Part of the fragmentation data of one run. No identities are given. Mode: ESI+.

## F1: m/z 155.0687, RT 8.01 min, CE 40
59.0541 100
59.0603 81
60.0575 49
62.0146 33
63.0181 90
64.0886 20
108.0601 85
108.0673 52
137.0453 79
138.0489 36

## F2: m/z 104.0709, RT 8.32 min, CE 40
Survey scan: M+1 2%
60.0653 88
71.7249 95
91.0540 100
101.1107 92

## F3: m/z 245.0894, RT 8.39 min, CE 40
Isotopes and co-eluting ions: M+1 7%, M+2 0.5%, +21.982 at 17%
59.6863 25
69.8128 23
78.2372 25
113.0476 100
123.5515 27
189.7439 26
190.8853 30
214.2936 27
218.4169 78
218.4426 49

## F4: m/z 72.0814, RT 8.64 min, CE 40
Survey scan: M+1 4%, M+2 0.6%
53.0393 3
55.0549 100
56.0502 5
57.0580 27
72.0814 58

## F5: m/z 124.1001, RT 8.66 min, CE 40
59.0684 20
77.0918 100

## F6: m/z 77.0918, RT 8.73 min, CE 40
50.7089 3
56.5473 2
57.0528 4
59.0683 100
59.1504 3
60.0575 3
61.0651 22
66.0213 2
66.0845 3
77.0919 51

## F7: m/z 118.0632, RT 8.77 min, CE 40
55.0549 23
72.0814 100

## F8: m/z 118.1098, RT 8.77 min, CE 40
55.0549 21
72.0814 100

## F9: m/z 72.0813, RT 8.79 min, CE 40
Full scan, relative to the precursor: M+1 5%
54.0426 4
55.0549 46
56.0583 100
57.0580 8
58.0550 12
58.0614 17
60.4423 3
61.8155 3
64.8976 3

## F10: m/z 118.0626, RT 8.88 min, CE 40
55.0549 21
72.0814 100

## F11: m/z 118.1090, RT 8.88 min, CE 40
55.0549 18
72.0814 100

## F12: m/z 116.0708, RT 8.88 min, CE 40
70.0658 100
116.0709 16

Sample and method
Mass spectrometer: Thermo Q Exactive Orbitrap
Sample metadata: treatment: untreated; material: DMEM with 10% fetal bovine serum; run type: medium control; chromatography: HILIC; SeQuant ZIC-pHILIC 5um polymer, 150x2.1mm; group: NT
Title: Identifying a tryptophan derivative in hydrogen peroxide-treated cell culture medium
